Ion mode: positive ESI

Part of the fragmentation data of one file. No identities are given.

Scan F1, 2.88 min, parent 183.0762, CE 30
msms <- data.frame(mzs = c(183.0761, 111.0552),
  intensities = c(50, 100))

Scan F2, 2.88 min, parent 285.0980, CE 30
msms <- data.frame(mzs = c(285.0980, 240.2321, 229.1346, 229.1298, 229.1191, 214.0975, 183.1743, 109.1011, 95.0854, 86.0963, 85.1011, 71.0855, 58.0651, 57.0698),
  intensities = c(13, 100, 8, 10, 2, 3, 5, 2, 4, 3, 3, 3, 3, 5))

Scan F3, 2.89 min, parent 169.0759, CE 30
msms <- data.frame(mzs = c(169.0760, 123.0806, 109.0647),
  intensities = c(100, 3, 3))

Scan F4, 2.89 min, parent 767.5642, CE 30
msms <- data.frame(mzs = c(578.5221, 229.1417, 229.1258),
  intensities = c(67, 15, 100))

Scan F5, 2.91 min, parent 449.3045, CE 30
msms <- data.frame(mzs = c(449.3039, 255.2320, 239.1060, 229.1347, 221.0950),
  intensities = c(100, 16, 84, 55, 12))

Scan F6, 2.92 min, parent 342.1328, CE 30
msms <- data.frame(mzs = c(342.1330, 324.1221, 229.1399, 229.1300, 229.1243, 225.0903, 224.0893),
  intensities = c(100, 2, 2, 14, 5, 2, 7))

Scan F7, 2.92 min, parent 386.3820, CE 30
msms <- data.frame(mzs = c(386.3813, 325.3289),
  intensities = c(72, 100))

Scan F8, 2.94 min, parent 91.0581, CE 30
msms <- data.frame(mzs = c(91.0577, 91.0542, 91.0290),
  intensities = c(61, 72, 100))

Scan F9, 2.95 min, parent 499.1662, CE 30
msms <- data.frame(mzs = c(280.0558, 229.1299, 105.0698, 89.0597),
  intensities = c(100, 61, 61, 9))

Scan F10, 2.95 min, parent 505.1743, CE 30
msms <- data.frame(mzs = c(505.1752, 264.0818, 246.0708, 229.1318, 229.1128, 216.0608, 190.0084, 134.0188, 59.0604),
  intensities = c(100, 87, 14, 26, 4, 6, 4, 18, 4))

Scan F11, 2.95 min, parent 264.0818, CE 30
msms <- data.frame(mzs = c(264.0822, 246.0713, 229.1336, 229.1253, 216.0605, 190.0085, 134.0188),
  intensities = c(100, 10, 28, 42, 10, 4, 18))

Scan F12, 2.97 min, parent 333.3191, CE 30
msms <- data.frame(mzs = c(333.3174, 285.2983, 229.1324, 151.0965, 91.0541, 71.0855, 57.0699),
  intensities = c(100, 18, 22, 16, 9, 9, 12))

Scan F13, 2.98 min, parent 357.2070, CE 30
msms <- data.frame(mzs = c(357.2069, 296.2942, 229.1388, 229.1226, 212.1183),
  intensities = c(100, 10, 13, 16, 20))

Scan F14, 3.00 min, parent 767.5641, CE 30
msms <- data.frame(mzs = c(578.5223, 229.1309),
  intensities = c(76, 100))

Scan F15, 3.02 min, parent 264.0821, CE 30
msms <- data.frame(mzs = c(264.0824, 229.1353, 134.0186),
  intensities = c(100, 14, 19))

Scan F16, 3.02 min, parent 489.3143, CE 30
msms <- data.frame(mzs = c(229.1300, 89.0597),
  intensities = c(100, 28))

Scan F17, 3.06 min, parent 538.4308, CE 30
msms <- data.frame(mzs = c(538.4312, 432.3681, 388.3418, 344.3156, 300.2893, 229.1395, 229.1364, 229.1292, 229.1235, 229.1206, 229.1120, 152.0375, 70.0651),
  intensities = c(100, 8, 34, 16, 2, 4, 15, 13, 8, 9, 3, 3, 5))

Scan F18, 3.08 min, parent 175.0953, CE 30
msms <- data.frame(mzs = c(175.0950, 160.0713, 130.0321, 104.0529, 88.0214),
  intensities = c(100, 16, 28, 20, 29))

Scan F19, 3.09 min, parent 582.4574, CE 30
msms <- data.frame(mzs = c(582.4569, 432.3677, 388.3417, 229.1359, 229.1298, 229.1200, 70.0651),
  intensities = c(100, 13, 19, 32, 53, 14, 5))

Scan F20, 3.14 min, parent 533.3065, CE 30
msms <- data.frame(mzs = c(533.3122, 533.3054, 229.1401, 229.1328, 229.1300, 229.1242, 102.0912),
  intensities = c(100, 67, 21, 54, 32, 69, 81))

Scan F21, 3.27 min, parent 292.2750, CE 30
msms <- data.frame(mzs = c(292.2751, 230.2383, 229.2352, 229.1226, 88.0755),
  intensities = c(100, 11, 4, 6, 6))

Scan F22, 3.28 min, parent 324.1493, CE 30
msms <- data.frame(mzs = c(324.1494, 309.1261, 229.1409, 229.1366, 229.1346, 229.1299, 229.1256, 229.1206, 189.0382),
  intensities = c(100, 3, 3, 6, 8, 19, 10, 3, 2))

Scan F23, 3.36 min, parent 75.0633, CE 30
msms <- data.frame(mzs = c(75.0634, 58.0287, 57.0528, 47.0685, 46.0651, 45.0528),
  intensities = c(78, 51, 100, 42, 45, 28))

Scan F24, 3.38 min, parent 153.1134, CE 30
msms <- data.frame(mzs = c(153.1136, 112.0869, 95.0603),
  intensities = c(100, 73, 15))

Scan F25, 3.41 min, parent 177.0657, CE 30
msms <- data.frame(mzs = c(177.0659, 89.0596, 45.0335),
  intensities = c(100, 3, 3))

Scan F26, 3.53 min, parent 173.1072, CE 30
msms <- data.frame(mzs = c(173.1073, 104.0496, 70.0651),
  intensities = c(100, 1, 7))

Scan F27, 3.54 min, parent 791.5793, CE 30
msms <- data.frame(mzs = c(791.5787, 229.1350, 229.1190, 185.0771, 184.0733, 124.9998, 87.9541, 86.0963),
  intensities = c(100, 27, 8, 11, 100, 14, 4, 20))

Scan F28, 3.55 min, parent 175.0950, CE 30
msms <- data.frame(mzs = c(175.0948, 160.0713, 159.0684, 148.0841, 145.0842, 144.0763, 143.0738, 143.0683, 132.0762, 131.0732, 130.0322, 118.0734, 104.0529, 88.0215),
  intensities = c(100, 20, 2, 1, 1, 6, 1, 1, 4, 1, 1, 1, 1, 1))

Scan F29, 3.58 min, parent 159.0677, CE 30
msms <- data.frame(mzs = c(159.0679, 131.1180, 131.0730, 130.0651, 72.0444),
  intensities = c(100, 3, 31, 22, 6))

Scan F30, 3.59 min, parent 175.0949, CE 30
msms <- data.frame(mzs = c(175.0948, 160.0712, 159.0682, 148.0839, 145.0841, 144.0762, 143.0680, 132.0763, 131.0733, 131.0685, 130.0322, 118.0732, 104.0528, 88.0214),
  intensities = c(100, 19, 2, 1, 2, 6, 1, 4, 1, 1, 1, 1, 1, 1))

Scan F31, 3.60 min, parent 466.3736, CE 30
msms <- data.frame(mzs = c(466.3737, 330.2999, 229.1299, 176.1283, 89.0596),
  intensities = c(100, 13, 68, 6, 5))

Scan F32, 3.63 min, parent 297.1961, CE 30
msms <- data.frame(mzs = c(297.1960, 229.1397, 229.1234, 133.0650),
  intensities = c(100, 16, 33, 5))

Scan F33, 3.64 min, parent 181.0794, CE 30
msms <- data.frame(mzs = c(181.0795),
  intensities = c(100))

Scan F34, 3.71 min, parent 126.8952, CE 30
msms <- data.frame(mzs = c(126.8953, 99.0915, 99.0551, 84.0807, 81.0698, 81.0446, 56.0495, 44.0495),
  intensities = c(100, 7, 7, 17, 7, 8, 9, 11))

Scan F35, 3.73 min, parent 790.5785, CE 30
msms <- data.frame(mzs = c(790.5771, 649.5188, 229.1516, 229.1360, 229.1301, 229.1254, 229.1198, 184.0733, 124.9998, 93.0699, 89.0595, 86.0964),
  intensities = c(88, 22, 5, 27, 10, 10, 11, 100, 11, 2, 4, 18))

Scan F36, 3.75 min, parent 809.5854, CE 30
msms <- data.frame(mzs = c(809.5859, 626.5190, 604.5391, 229.1492, 229.1248, 185.0769, 184.0734, 146.9820, 124.9998, 89.9553, 86.0964),
  intensities = c(100, 4, 3, 5, 11, 11, 87, 10, 12, 4, 18))

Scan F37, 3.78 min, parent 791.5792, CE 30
msms <- data.frame(mzs = c(791.5795, 650.5226, 229.1380, 229.1129, 185.0770, 184.0732, 125.0000, 86.0963),
  intensities = c(100, 6, 18, 12, 10, 99, 12, 20))

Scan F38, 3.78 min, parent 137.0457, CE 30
msms <- data.frame(mzs = c(137.0458, 96.0554),
  intensities = c(100, 6))

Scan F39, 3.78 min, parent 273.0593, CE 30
msms <- data.frame(mzs = c(273.0594, 255.1740, 229.1272, 159.0279),
  intensities = c(47, 7, 100, 29))

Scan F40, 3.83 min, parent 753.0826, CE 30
msms <- data.frame(mzs = c(753.0806, 399.0267, 229.1410, 229.1149),
  intensities = c(40, 100, 31, 26))

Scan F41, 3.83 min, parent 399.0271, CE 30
msms <- data.frame(mzs = c(399.0271, 299.1618, 229.1299, 199.0733, 57.0699),
  intensities = c(100, 15, 88, 11, 9))

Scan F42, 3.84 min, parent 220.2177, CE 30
msms <- data.frame(mzs = c(220.2175, 90.0548, 88.0756, 58.0651),
  intensities = c(100, 5, 6, 7))

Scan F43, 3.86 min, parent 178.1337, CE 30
msms <- data.frame(mzs = c(178.1338, 137.0822, 136.0869, 136.0758, 121.0887, 88.0215),
  intensities = c(100, 3, 5, 4, 3, 6))

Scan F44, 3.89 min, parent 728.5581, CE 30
msms <- data.frame(mzs = c(728.5526, 587.5397, 390.2770, 339.2893, 229.1348, 229.1187, 184.0734, 124.9999, 86.0963, 81.0699),
  intensities = c(56, 14, 21, 38, 63, 15, 100, 12, 17, 6))

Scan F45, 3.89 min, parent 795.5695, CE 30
msms <- data.frame(mzs = c(654.5535, 653.5498, 229.1329, 185.0768, 184.0733, 124.9999, 104.1068, 95.0853, 87.0998, 86.0963),
  intensities = c(17, 1, 18, 12, 100, 12, 2, 2, 3, 18))

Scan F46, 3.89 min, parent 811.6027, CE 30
msms <- data.frame(mzs = c(811.6023, 229.1388, 229.1227, 185.0769, 184.0733, 124.9998, 104.1069, 98.9841, 87.0997, 86.0963),
  intensities = c(100, 2, 2, 12, 99, 13, 2, 1, 2, 19))

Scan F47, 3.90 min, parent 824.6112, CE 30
msms <- data.frame(mzs = c(824.6204, 229.1596, 229.1356, 229.1127, 229.0945, 185.0769, 184.0733, 124.9999),
  intensities = c(65, 2, 9, 4, 2, 2, 100, 13))

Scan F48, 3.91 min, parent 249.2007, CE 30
msms <- data.frame(mzs = c(249.2010, 229.1297, 74.0601, 58.0650),
  intensities = c(47, 100, 33, 21))

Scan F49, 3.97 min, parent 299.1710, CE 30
msms <- data.frame(mzs = c(299.1732, 229.1400, 229.1237, 199.0732, 137.0654, 136.0618, 72.0445, 57.0699),
  intensities = c(100, 24, 56, 24, 23, 37, 17, 21))

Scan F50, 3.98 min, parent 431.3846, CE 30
msms <- data.frame(mzs = c(431.3843, 326.3306, 326.3054, 229.1383, 229.1220),
  intensities = c(39, 4, 100, 12, 13))

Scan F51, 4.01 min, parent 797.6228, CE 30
msms <- data.frame(mzs = c(797.6252, 656.5693, 229.1347, 229.1271, 229.1187, 185.0769, 184.0733, 124.9998, 104.1066, 87.0994, 86.0963),
  intensities = c(67, 5, 16, 6, 4, 12, 100, 14, 2, 2, 19))

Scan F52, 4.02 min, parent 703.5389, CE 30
msms <- data.frame(mzs = c(703.5430, 562.5292, 340.2929, 339.2897, 314.2772, 313.2737, 229.1254, 95.0856, 89.0597),
  intensities = c(100, 11, 13, 10, 17, 16, 13, 9, 11))

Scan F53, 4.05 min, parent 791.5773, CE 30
msms <- data.frame(mzs = c(791.5799, 229.1343, 229.1084, 229.1060, 185.0766, 184.0733, 124.9999, 87.9541, 86.0963),
  intensities = c(100, 13, 6, 5, 9, 98, 14, 4, 18))

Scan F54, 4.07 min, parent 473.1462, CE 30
msms <- data.frame(mzs = c(473.1455, 409.1749, 229.1411, 229.1253),
  intensities = c(100, 8, 19, 70))

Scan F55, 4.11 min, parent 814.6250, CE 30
msms <- data.frame(mzs = c(814.6267, 673.5161, 229.1356, 229.1321, 229.1295, 229.1259, 229.1229, 229.1201, 186.0777, 185.0769, 184.0733, 124.9998, 104.1069, 86.0963),
  intensities = c(100, 2, 4, 3, 2, 4, 2, 2, 2, 6, 81, 11, 1, 17))

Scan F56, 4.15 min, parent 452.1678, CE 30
msms <- data.frame(mzs = c(452.1688, 435.3684, 396.1042, 332.1336, 239.1485, 229.1345, 229.1102, 133.0860, 89.0596),
  intensities = c(88, 32, 67, 38, 100, 81, 33, 42, 78))

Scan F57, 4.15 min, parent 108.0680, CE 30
msms <- data.frame(mzs = c(108.0681, 67.0416),
  intensities = c(100, 11))

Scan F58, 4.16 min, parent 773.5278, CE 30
msms <- data.frame(mzs = c(773.5286, 730.4864, 632.5087, 229.1571, 229.1397, 229.1307, 229.1271, 229.1234, 229.1046, 164.0086, 120.9662),
  intensities = c(100, 7, 6, 4, 8, 25, 58, 18, 6, 6, 13))

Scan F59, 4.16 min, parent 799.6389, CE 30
msms <- data.frame(mzs = c(799.6377, 658.5872, 229.1464, 229.1300, 229.1218, 185.0769, 184.0733, 124.9998, 104.1067, 87.0997, 86.0963),
  intensities = c(62, 2, 3, 12, 5, 13, 100, 14, 2, 3, 20))

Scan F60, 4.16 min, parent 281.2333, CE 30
msms <- data.frame(mzs = c(281.2322, 229.1302, 84.0807),
  intensities = c(100, 30, 19))

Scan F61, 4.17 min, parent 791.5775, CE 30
msms <- data.frame(mzs = c(791.5800, 229.1394, 229.1352, 229.1300, 229.1243, 229.1194, 229.1144, 229.1070, 185.0770, 184.0733, 124.9998, 87.9541, 87.0997, 86.0963),
  intensities = c(100, 5, 21, 28, 8, 7, 4, 2, 11, 96, 15, 4, 3, 20))

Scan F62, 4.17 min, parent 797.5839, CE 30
msms <- data.frame(mzs = c(656.5672, 229.1306, 185.0770, 184.0733, 124.9998, 104.1066, 87.0994, 86.0963),
  intensities = c(8, 1, 12, 100, 12, 2, 2, 19))

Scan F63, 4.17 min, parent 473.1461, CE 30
msms <- data.frame(mzs = c(473.2678, 473.1458),
  intensities = c(11, 100))

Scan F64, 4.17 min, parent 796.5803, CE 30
msms <- data.frame(mzs = c(655.5643, 229.1299, 186.0780, 185.0770, 184.0733, 124.9998, 104.1068, 98.9842, 86.0963),
  intensities = c(10, 8, 1, 3, 100, 13, 2, 1, 19))

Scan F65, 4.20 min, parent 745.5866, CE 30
msms <- data.frame(mzs = c(745.5974, 745.5760, 604.5378, 603.5335, 229.1350, 229.1298, 229.1268, 229.1189, 185.0769, 184.0733, 124.9998, 95.0854, 87.0996, 86.0963),
  intensities = c(69, 24, 24, 2, 7, 9, 6, 2, 14, 100, 12, 2, 2, 17))

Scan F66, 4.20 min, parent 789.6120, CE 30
msms <- data.frame(mzs = c(789.6155, 648.5032, 229.1299, 186.0780, 185.0768, 184.0733, 124.9998, 104.1067, 89.0595, 87.0996, 86.0963),
  intensities = c(100, 3, 20, 2, 12, 87, 12, 2, 3, 3, 16))

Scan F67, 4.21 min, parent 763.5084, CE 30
msms <- data.frame(mzs = c(763.5069, 622.4905, 327.2512, 326.2480, 229.1295, 175.1485, 159.0808, 135.0806),
  intensities = c(100, 24, 53, 35, 50, 27, 23, 22))

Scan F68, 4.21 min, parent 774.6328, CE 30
msms <- data.frame(mzs = c(774.6310, 390.2767, 385.2739, 229.1488, 229.1371, 229.1252, 229.1209, 186.0778, 185.0769, 184.0733, 124.9998, 87.0996, 86.0963, 86.0709),
  intensities = c(67, 3, 4, 3, 11, 8, 7, 4, 11, 100, 12, 3, 18, 2))

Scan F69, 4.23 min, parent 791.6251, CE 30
msms <- data.frame(mzs = c(791.6259, 229.1413, 229.1254, 186.0776, 185.0768, 184.0733, 124.9998, 87.9595, 87.0997, 86.0963),
  intensities = c(100, 6, 30, 15, 22, 64, 8, 5, 4, 17))

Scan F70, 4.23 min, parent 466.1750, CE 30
msms <- data.frame(mzs = c(449.1485, 393.0862, 337.0239, 229.1405, 229.1369, 229.1323, 229.1299, 229.1262, 229.1234),
  intensities = c(33, 26, 15, 21, 23, 30, 100, 79, 51))

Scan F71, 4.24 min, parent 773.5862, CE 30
msms <- data.frame(mzs = c(773.5837, 632.5681, 229.1626, 229.1425, 229.1367, 229.1204, 185.0770, 184.0734, 124.9999, 104.1071, 87.0998, 86.0964, 85.9595, 85.9555),
  intensities = c(56, 3, 1, 3, 7, 4, 12, 100, 11, 2, 3, 17, 3, 3))

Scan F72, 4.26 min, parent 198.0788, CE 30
msms <- data.frame(mzs = c(198.0787, 170.0838, 169.0759, 153.1385),
  intensities = c(100, 54, 3, 5))

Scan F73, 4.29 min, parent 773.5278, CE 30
msms <- data.frame(mzs = c(773.5287, 632.5095, 632.5042, 386.2769, 385.2722, 229.1650, 229.1466, 229.1301, 229.1234, 229.1013, 164.0083, 120.9662, 85.9486),
  intensities = c(100, 6, 3, 4, 4, 4, 10, 57, 23, 4, 4, 8, 5))

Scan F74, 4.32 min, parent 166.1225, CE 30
msms <- data.frame(mzs = c(166.1226, 124.0869, 122.0964),
  intensities = c(100, 8, 24))

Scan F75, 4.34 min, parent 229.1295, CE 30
msms <- data.frame(mzs = c(184.1698),
  intensities = c(100))

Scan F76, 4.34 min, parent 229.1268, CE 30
msms <- data.frame(mzs = c(229.2258, 229.1324),
  intensities = c(52, 100))

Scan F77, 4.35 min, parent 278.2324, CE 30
msms <- data.frame(mzs = c(278.2325, 230.2112, 229.1420, 229.1262, 186.1853, 88.0755),
  intensities = c(100, 8, 8, 63, 23, 8))

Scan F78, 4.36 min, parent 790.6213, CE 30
msms <- data.frame(mzs = c(790.6194, 649.5179, 229.1325, 229.1106, 186.0777, 185.0769, 184.0733, 124.9998, 95.0854, 93.0698, 91.0540, 89.0596, 87.0996, 86.0963),
  intensities = c(99, 34, 12, 3, 9, 21, 100, 14, 3, 2, 3, 2, 4, 19))

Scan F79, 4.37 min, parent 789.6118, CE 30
msms <- data.frame(mzs = c(789.6169, 229.1258, 186.0776, 185.0769, 184.0732, 124.9998, 104.1069, 98.9841, 87.0996, 86.0963),
  intensities = c(100, 3, 1, 13, 94, 13, 1, 1, 2, 18))

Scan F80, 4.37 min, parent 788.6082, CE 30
msms <- data.frame(mzs = c(788.6114, 229.1373, 229.1242, 229.1210, 186.0777, 185.0768, 184.0732, 124.9998, 104.1069, 98.9841, 87.0997, 86.0963),
  intensities = c(100, 2, 2, 1, 2, 7, 91, 11, 1, 1, 1, 17))

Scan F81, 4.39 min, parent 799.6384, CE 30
msms <- data.frame(mzs = c(799.6400, 658.5824, 229.1384, 229.1219, 186.0777, 185.0770, 184.0733, 124.9998, 104.1069, 87.0995, 86.0963),
  intensities = c(73, 4, 7, 7, 1, 12, 100, 12, 1, 2, 16))

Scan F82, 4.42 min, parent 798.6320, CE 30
msms <- data.frame(mzs = c(798.6321, 657.5791, 229.1536, 229.1408, 229.1337, 229.1294, 229.1248, 229.1179, 186.0778, 185.0769, 184.0733, 124.9998, 104.1068, 86.0963),
  intensities = c(96, 4, 1, 2, 8, 7, 7, 1, 2, 4, 100, 13, 2, 20))

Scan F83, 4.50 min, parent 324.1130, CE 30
msms <- data.frame(mzs = c(324.1130, 309.0897, 295.1100, 229.1420, 229.1340, 229.1300, 229.1261, 229.1182),
  intensities = c(100, 8, 2, 3, 22, 18, 20, 3))

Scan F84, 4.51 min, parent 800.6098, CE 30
msms <- data.frame(mzs = c(800.6133, 229.1551, 229.1376, 229.1265, 229.1160, 229.1010, 186.0777, 185.0769, 184.0732, 124.9998, 104.1070, 98.9843, 88.9585, 86.0963),
  intensities = c(69, 2, 10, 18, 6, 2, 2, 3, 100, 12, 2, 1, 3, 17))

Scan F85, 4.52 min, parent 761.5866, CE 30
msms <- data.frame(mzs = c(761.5870, 229.1392, 229.1230, 185.0768, 184.0732, 124.9998, 104.1069, 87.0996, 86.0963),
  intensities = c(99, 1, 3, 13, 100, 13, 1, 2, 18))

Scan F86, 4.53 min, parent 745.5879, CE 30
msms <- data.frame(mzs = c(745.5922, 604.5381, 229.1382, 229.1216, 185.0768, 184.0732, 124.9998, 104.1068, 89.0595, 87.0996, 86.0963),
  intensities = c(99, 4, 9, 8, 13, 100, 10, 2, 2, 2, 18))

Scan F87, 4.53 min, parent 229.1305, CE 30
msms <- data.frame(mzs = c(229.1300, 184.1698),
  intensities = c(100, 11))

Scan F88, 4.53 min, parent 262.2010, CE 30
msms <- data.frame(mzs = c(262.2010, 229.1382, 229.1271, 229.1218, 174.1486, 156.1383, 98.0963),
  intensities = c(100, 56, 75, 57, 56, 21, 25))

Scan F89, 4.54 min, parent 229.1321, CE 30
msms <- data.frame(mzs = c(184.1700),
  intensities = c(100))

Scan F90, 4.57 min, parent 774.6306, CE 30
msms <- data.frame(mzs = c(774.6298, 390.2763, 385.2735, 229.1422, 229.1337, 229.1300, 229.1255, 186.0778, 185.0769, 184.0733, 124.9998, 87.0996, 86.0963, 86.0713),
  intensities = c(49, 4, 5, 2, 11, 12, 11, 3, 8, 100, 12, 2, 16, 2))

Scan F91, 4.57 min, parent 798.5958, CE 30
msms <- data.frame(mzs = c(798.6076, 657.5768, 229.1432, 229.1386, 229.1328, 229.1207, 229.1167, 186.0778, 185.0769, 184.0733, 124.9998, 104.1068, 98.9839, 86.0963),
  intensities = c(43, 3, 3, 5, 4, 4, 3, 1, 3, 100, 12, 2, 1, 18))
